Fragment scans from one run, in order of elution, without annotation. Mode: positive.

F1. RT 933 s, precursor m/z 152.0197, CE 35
faint, below 10%: 92.077 94.980 96.111 108.095 110.100 114.135 123.038 125.094 128.908
moderate, 10-50%: 111.066 124.123 134.061
intense, above 50% of base peak: 88.054 140.064

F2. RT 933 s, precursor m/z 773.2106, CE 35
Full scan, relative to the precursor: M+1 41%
moderate, 10-50%: 287.179 449.042
intense, above 50% of base peak: 611.096

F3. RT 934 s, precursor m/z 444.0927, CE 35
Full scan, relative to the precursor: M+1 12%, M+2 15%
faint, below 10%: 211.083 369.093 426.048
intense, above 50% of base peak: 251.117 314.895 380.053

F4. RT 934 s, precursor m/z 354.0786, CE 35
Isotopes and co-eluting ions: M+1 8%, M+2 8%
faint, below 10%: 130.136 177.082 279.022 336.029
moderate, 10-50%: 207.930
intense, above 50% of base peak: 224.957

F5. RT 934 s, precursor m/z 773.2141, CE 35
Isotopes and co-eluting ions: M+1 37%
moderate, 10-50%: 287.171 449.145
intense, above 50% of base peak: 611.086

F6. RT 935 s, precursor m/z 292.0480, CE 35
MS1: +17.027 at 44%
faint, below 10%: 160.104 206.156 274.042
intense, above 50% of base peak: 188.017

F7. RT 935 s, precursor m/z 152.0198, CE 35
faint, below 10%: 57.077 96.127 108.061 109.110 110.043 120.080 135.137
moderate, 10-50%: 107.091 110.964 124.164 134.153 136.173 142.851
intense, above 50% of base peak: 140.110

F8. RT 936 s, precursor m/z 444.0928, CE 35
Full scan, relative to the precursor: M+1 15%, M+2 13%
faint, below 10%: 210.984 368.962 426.031
intense, above 50% of base peak: 251.066 314.932 380.007

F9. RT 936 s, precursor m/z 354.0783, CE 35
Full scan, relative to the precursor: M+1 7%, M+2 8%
faint, below 10%: 130.166 177.104 336.034
moderate, 10-50%: 208.047 279.010
intense, above 50% of base peak: 225.027

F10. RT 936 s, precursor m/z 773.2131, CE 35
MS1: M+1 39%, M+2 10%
moderate, 10-50%: 287.123 449.161
intense, above 50% of base peak: 611.061

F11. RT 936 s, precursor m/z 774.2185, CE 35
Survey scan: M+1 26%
faint, below 10%: 287.943 329.354 490.948 557.090 593.184 594.275 693.166 756.149
moderate, 10-50%: 287.067 449.089 450.104
intense, above 50% of base peak: 611.071 612.085

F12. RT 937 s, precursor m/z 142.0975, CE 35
faint, below 10%: 114.053 124.070
intense, above 50% of base peak: 98.008

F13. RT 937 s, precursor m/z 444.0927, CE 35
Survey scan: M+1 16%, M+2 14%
faint, below 10%: 369.050 425.988
intense, above 50% of base peak: 251.088 314.953 380.119

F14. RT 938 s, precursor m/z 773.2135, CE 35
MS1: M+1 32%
moderate, 10-50%: 287.067 449.016
intense, above 50% of base peak: 611.013

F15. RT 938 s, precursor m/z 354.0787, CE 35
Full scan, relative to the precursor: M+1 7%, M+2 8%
faint, below 10%: 130.015 177.083 336.163
moderate, 10-50%: 207.924 278.986
intense, above 50% of base peak: 224.999

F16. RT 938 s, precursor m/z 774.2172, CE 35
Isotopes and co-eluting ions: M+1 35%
faint, below 10%: 287.105 288.014 557.287 641.676 756.050
moderate, 10-50%: 449.041 450.137
intense, above 50% of base peak: 610.988 612.086

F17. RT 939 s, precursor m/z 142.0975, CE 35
faint, below 10%: 113.984
intense, above 50% of base peak: 98.078

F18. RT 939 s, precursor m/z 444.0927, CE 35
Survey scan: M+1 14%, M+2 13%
faint, below 10%: 211.152 369.118 425.976
intense, above 50% of base peak: 251.086 314.923 380.050

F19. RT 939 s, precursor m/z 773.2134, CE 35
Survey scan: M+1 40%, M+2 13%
moderate, 10-50%: 287.133 449.159
intense, above 50% of base peak: 611.102

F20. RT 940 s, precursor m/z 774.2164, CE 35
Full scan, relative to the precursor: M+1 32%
faint, below 10%: 287.180 288.110 317.296 431.023 432.166 491.146 593.781 730.098 744.702 755.849
moderate, 10-50%: 449.099 450.117
intense, above 50% of base peak: 611.006 612.092

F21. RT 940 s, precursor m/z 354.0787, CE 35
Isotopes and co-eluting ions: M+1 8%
faint, below 10%: 130.145 177.112 336.027
moderate, 10-50%: 207.980 279.065
intense, above 50% of base peak: 225.028

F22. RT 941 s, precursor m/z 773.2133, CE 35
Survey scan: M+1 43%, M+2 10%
moderate, 10-50%: 287.153 449.157
intense, above 50% of base peak: 611.048

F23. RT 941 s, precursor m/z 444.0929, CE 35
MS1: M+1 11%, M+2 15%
faint, below 10%: 369.091 426.033
moderate, 10-50%: 380.079
intense, above 50% of base peak: 251.063 314.988

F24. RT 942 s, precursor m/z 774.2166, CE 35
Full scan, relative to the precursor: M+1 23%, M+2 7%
faint, below 10%: 288.179 593.350
moderate, 10-50%: 287.135 449.082 450.098
intense, above 50% of base peak: 611.019 612.164

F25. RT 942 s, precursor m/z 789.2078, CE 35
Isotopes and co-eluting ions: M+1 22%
faint, below 10%: 345.130 753.157 771.241
moderate, 10-50%: 303.118 465.135 626.419 770.157
intense, above 50% of base peak: 627.044

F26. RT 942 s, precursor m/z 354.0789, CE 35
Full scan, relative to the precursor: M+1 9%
faint, below 10%: 130.139 177.094 279.031 336.019
moderate, 10-50%: 207.919
intense, above 50% of base peak: 225.033

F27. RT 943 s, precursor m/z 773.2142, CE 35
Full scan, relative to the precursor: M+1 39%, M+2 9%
moderate, 10-50%: 287.185 449.049
intense, above 50% of base peak: 611.071

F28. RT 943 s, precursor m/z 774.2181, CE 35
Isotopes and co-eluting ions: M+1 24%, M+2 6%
faint, below 10%: 287.132
moderate, 10-50%: 449.019
intense, above 50% of base peak: 611.054

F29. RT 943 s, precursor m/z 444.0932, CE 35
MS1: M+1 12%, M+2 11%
faint, below 10%: 369.050 425.959
moderate, 10-50%: 380.046
intense, above 50% of base peak: 251.070 314.994

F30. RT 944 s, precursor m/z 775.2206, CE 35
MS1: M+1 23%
faint, below 10%: 595.391 700.390
moderate, 10-50%: 240.795 289.261 449.017 450.127 594.762 611.056 645.279 684.556 688.161 757.147
intense, above 50% of base peak: 612.502 613.269

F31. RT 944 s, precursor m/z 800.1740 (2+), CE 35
moderate, 10-50%: 287.146 449.168 664.176 665.142 718.890 772.997 825.036 826.066 988.995 1112.928 1274.821 1436.920
intense, above 50% of base peak: 610.984 827.038

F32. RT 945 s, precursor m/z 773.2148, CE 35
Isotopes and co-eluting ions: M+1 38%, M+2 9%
moderate, 10-50%: 287.121 449.134
intense, above 50% of base peak: 611.011

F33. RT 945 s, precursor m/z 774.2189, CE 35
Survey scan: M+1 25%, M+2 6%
faint, below 10%: 287.117 612.001
moderate, 10-50%: 449.109
intense, above 50% of base peak: 610.985

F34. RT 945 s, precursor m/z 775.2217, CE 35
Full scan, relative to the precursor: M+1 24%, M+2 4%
faint, below 10%: 491.916 568.698 637.072 732.704
moderate, 10-50%: 287.314 288.199 448.959 450.059 594.229 611.331
intense, above 50% of base peak: 450.907 613.009

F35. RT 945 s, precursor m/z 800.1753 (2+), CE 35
faint, below 10%: 1112.910
moderate, 10-50%: 287.108 449.166 664.101 665.159 719.084 772.884 825.019 826.345 988.700 1274.054 1274.906
intense, above 50% of base peak: 611.005 827.108

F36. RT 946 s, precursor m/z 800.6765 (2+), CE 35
faint, below 10%: 503.198 827.979 1436.976
moderate, 10-50%: 287.168 449.068 665.084 718.920 772.855 826.323 988.920 1112.751 1274.931
intense, above 50% of base peak: 611.067 827.054

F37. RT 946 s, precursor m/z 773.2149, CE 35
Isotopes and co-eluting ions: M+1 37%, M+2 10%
moderate, 10-50%: 287.106 449.095
intense, above 50% of base peak: 611.003

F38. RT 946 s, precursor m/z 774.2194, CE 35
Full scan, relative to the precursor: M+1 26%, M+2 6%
moderate, 10-50%: 287.091 449.110
intense, above 50% of base peak: 610.966

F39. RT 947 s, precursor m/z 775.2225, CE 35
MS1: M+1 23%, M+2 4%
faint, below 10%: 287.017 287.686 288.920 313.292 353.282 451.231 456.378 521.473 593.134
moderate, 10-50%: 449.083 450.073 610.761 611.800
intense, above 50% of base peak: 613.108

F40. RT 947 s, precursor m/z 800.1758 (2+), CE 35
moderate, 10-50%: 287.151 449.161 664.155 665.130 718.807 772.876 826.204 988.896 1111.985 1273.975 1274.927 1436.893
intense, above 50% of base peak: 611.079 827.150

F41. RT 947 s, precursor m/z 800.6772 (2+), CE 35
faint, below 10%: 503.171 664.127 1436.939
moderate, 10-50%: 287.194 449.021 665.023 718.944 772.983 826.405 988.879 1113.003 1274.966
intense, above 50% of base peak: 610.987 827.086

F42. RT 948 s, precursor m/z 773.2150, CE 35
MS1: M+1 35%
moderate, 10-50%: 287.119 449.035
intense, above 50% of base peak: 611.135

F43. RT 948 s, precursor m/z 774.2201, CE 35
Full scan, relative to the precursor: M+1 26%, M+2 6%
moderate, 10-50%: 287.073 449.169
intense, above 50% of base peak: 611.008

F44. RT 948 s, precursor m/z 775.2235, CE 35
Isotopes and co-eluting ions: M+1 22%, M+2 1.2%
faint, below 10%: 664.852 691.114 701.881 756.937
moderate, 10-50%: 451.319
intense, above 50% of base peak: 612.988

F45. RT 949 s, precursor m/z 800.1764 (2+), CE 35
faint, below 10%: 503.161
moderate, 10-50%: 287.153 449.144 664.213 665.127 718.896 772.888 826.448 1113.031 1274.883 1436.874
intense, above 50% of base peak: 611.019 827.149 988.799

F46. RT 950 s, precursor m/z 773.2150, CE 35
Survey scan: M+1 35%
moderate, 10-50%: 287.099 449.056
intense, above 50% of base peak: 610.998

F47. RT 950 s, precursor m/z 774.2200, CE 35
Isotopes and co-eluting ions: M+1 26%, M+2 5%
faint, below 10%: 287.127
moderate, 10-50%: 449.107
intense, above 50% of base peak: 611.012

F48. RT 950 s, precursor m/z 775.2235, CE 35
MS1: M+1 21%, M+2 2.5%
faint, below 10%: 288.034 610.912
moderate, 10-50%: 450.454 612.003
intense, above 50% of base peak: 613.133

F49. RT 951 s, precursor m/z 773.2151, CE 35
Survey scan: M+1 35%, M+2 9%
moderate, 10-50%: 287.108 449.066
intense, above 50% of base peak: 611.026

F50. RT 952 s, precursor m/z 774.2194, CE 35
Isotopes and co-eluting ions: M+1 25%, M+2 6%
moderate, 10-50%: 287.083 449.029
intense, above 50% of base peak: 611.027

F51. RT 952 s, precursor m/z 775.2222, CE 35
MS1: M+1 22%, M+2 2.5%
faint, below 10%: 288.189 289.109 307.899 344.014 448.946 467.191 517.255 595.578 599.579 631.199
moderate, 10-50%: 451.087 611.133 612.273
intense, above 50% of base peak: 613.104

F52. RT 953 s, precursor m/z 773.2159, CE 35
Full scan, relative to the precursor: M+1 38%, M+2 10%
moderate, 10-50%: 287.129 449.071
intense, above 50% of base peak: 611.010

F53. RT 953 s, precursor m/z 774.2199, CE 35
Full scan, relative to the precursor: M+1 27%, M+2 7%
moderate, 10-50%: 287.164 449.127
intense, above 50% of base peak: 611.002

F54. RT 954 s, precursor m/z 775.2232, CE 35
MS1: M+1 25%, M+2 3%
faint, below 10%: 287.263 289.111 292.098 318.354 419.241 484.246 593.141 595.247 756.984
moderate, 10-50%: 449.232 451.025 611.070 611.922
intense, above 50% of base peak: 613.121

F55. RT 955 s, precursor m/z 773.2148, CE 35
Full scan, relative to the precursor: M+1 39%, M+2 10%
moderate, 10-50%: 287.019 449.086
intense, above 50% of base peak: 610.967

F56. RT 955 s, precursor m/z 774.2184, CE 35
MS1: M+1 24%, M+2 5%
faint, below 10%: 611.879
moderate, 10-50%: 287.143 449.069
intense, above 50% of base peak: 610.949

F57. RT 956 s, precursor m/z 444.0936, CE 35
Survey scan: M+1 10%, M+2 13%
faint, below 10%: 369.006 425.996
moderate, 10-50%: 380.109
intense, above 50% of base peak: 251.059 314.974

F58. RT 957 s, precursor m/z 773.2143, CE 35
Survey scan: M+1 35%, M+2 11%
moderate, 10-50%: 287.188 449.055
intense, above 50% of base peak: 611.050

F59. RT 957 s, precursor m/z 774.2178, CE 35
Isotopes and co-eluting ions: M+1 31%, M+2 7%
faint, below 10%: 288.122 450.135
moderate, 10-50%: 287.145 449.043 612.199
intense, above 50% of base peak: 611.033

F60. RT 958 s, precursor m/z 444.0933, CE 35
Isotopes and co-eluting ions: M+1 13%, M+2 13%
faint, below 10%: 369.041 426.025
moderate, 10-50%: 380.146
intense, above 50% of base peak: 251.039 314.928

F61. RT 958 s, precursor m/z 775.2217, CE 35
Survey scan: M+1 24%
faint, below 10%: 289.141 448.932 450.368 636.352 644.266 645.410 753.809 757.480
moderate, 10-50%: 287.161 288.287 451.223 611.079 612.006
intense, above 50% of base peak: 613.139

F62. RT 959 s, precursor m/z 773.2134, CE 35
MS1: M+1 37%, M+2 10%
moderate, 10-50%: 287.147 449.138
intense, above 50% of base peak: 610.991

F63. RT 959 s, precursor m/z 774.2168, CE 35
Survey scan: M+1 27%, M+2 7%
faint, below 10%: 288.177 594.278 756.241
moderate, 10-50%: 287.163 449.051 450.129 610.992
intense, above 50% of base peak: 612.113

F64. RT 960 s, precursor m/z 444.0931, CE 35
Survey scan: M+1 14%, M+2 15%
faint, below 10%: 369.012 426.209
moderate, 10-50%: 380.071
intense, above 50% of base peak: 251.067 314.916

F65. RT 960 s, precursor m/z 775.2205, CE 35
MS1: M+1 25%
faint, below 10%: 288.170 289.139 449.090 451.022 595.251 626.624 645.398 701.971 757.565
moderate, 10-50%: 287.132 450.034 611.001 612.140
intense, above 50% of base peak: 613.177

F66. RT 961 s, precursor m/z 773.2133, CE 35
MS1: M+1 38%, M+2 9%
moderate, 10-50%: 287.030 449.111
intense, above 50% of base peak: 611.034

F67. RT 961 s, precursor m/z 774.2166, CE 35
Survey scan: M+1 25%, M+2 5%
faint, below 10%: 288.256 329.390 484.155 499.767 594.162 643.687 708.896
moderate, 10-50%: 287.208 449.009 450.151
intense, above 50% of base peak: 611.085 612.068

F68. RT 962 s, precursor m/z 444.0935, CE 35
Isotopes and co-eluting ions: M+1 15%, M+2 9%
faint, below 10%: 211.076 369.017 425.995
moderate, 10-50%: 380.031
intense, above 50% of base peak: 251.075 315.015

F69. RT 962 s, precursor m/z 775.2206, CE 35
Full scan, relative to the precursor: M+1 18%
faint, below 10%: 286.976 450.110 595.104 655.225 668.981 701.980 706.970 757.276 760.089
moderate, 10-50%: 449.196 451.054 611.137 612.239
intense, above 50% of base peak: 613.020

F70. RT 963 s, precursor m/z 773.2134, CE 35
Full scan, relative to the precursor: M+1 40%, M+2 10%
moderate, 10-50%: 287.143 449.076
intense, above 50% of base peak: 611.023

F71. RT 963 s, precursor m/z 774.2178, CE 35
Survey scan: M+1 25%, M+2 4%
faint, below 10%: 288.135 491.051
moderate, 10-50%: 287.158 449.019 450.085 611.098
intense, above 50% of base peak: 612.163

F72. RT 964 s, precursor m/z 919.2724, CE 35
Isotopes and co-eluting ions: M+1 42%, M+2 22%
faint, below 10%: 365.185 533.080 594.782 738.848 773.141 836.432 837.599
moderate, 10-50%: 287.157 371.097 449.182 756.562 757.261 877.023
intense, above 50% of base peak: 610.959

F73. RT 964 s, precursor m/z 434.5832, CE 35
faint, below 10%: 127.080 163.136 332.363 344.062 352.968
moderate, 10-50%: 145.130 287.064 333.068 378.941 388.195 402.208 415.989 416.995
intense, above 50% of base peak: 413.780

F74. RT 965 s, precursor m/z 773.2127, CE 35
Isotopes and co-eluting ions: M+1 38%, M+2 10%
moderate, 10-50%: 287.092 449.063 610.529
intense, above 50% of base peak: 611.151

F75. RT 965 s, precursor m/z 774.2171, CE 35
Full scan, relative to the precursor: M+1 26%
faint, below 10%: 287.241 288.323 419.436 559.374 616.653 692.785 720.205 755.263 756.109
moderate, 10-50%: 448.915 449.956 610.978
intense, above 50% of base peak: 612.046

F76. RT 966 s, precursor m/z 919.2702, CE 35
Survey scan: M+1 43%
faint, below 10%: 743.683 860.308 870.731 901.139
moderate, 10-50%: 287.184 448.954 576.876 595.226 653.256 757.180 828.989 835.875 889.747
intense, above 50% of base peak: 611.104

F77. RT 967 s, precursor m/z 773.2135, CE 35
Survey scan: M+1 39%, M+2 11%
faint, below 10%: 448.468 593.050 610.497
moderate, 10-50%: 287.127 449.156
intense, above 50% of base peak: 611.172

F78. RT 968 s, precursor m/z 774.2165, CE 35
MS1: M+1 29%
faint, below 10%: 227.110 473.999 594.325 644.465 689.498 753.367 755.335 756.339
moderate, 10-50%: 287.110 288.066 449.241 450.208 611.038
intense, above 50% of base peak: 612.104

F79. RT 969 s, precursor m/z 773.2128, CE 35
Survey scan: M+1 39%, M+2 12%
moderate, 10-50%: 287.021 449.133
intense, above 50% of base peak: 610.995

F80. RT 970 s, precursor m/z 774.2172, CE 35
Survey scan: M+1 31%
faint, below 10%: 244.225 287.037 288.236 491.175 545.095 684.438 693.024 715.632 727.659 751.945
moderate, 10-50%: 449.088 450.106 610.992
intense, above 50% of base peak: 612.109

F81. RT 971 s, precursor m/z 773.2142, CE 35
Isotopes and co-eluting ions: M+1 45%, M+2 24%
moderate, 10-50%: 287.050 449.064
intense, above 50% of base peak: 611.036

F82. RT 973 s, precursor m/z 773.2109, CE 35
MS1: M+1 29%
faint, below 10%: 490.788 538.987 553.788 755.075 755.978
moderate, 10-50%: 287.126 448.940
intense, above 50% of base peak: 611.109

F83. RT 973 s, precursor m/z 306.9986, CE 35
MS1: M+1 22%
faint, below 10%: 260.869 280.073 289.088 297.766
moderate, 10-50%: 130.093
intense, above 50% of base peak: 265.870

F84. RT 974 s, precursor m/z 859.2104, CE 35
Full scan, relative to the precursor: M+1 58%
faint, below 10%: 311.174 329.012 491.055 534.475 535.163 679.253 830.524
moderate, 10-50%: 449.108 696.942
intense, above 50% of base peak: 287.172 611.034

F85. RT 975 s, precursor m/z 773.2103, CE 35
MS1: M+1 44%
faint, below 10%: 287.135 755.142
moderate, 10-50%: 449.135
intense, above 50% of base peak: 611.096

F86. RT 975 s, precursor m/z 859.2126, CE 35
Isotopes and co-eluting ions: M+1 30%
faint, below 10%: 329.036 431.274 491.121 517.172 679.172 696.503 825.734 841.290
moderate, 10-50%: 535.129 697.136
intense, above 50% of base peak: 287.143 449.150 611.043

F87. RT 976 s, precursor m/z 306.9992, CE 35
faint, below 10%: 130.110 242.727 261.180 269.714 279.049 282.985 289.106 298.048 298.749
intense, above 50% of base peak: 265.872

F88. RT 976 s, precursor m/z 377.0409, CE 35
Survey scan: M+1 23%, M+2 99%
moderate, 10-50%: 307.957
intense, above 50% of base peak: 309.029

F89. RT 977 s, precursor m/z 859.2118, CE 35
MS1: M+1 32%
faint, below 10%: 329.154 395.210 491.210 517.103
moderate, 10-50%: 535.035 611.068 697.044
intense, above 50% of base peak: 287.068 449.028

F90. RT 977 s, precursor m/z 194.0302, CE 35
faint, below 10%: 104.992 176.748
intense, above 50% of base peak: 151.991

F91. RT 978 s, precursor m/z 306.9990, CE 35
faint, below 10%: 130.173 261.035 289.181 298.694
intense, above 50% of base peak: 265.938

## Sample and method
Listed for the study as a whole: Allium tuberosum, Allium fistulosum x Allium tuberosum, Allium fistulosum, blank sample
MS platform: LTQ-FT (Thermo Fisher Scientific)
Sample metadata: tissue: leaf; organism: Allium fistulosum x Allium tuberosum; cultivar: Nakamidori
Study: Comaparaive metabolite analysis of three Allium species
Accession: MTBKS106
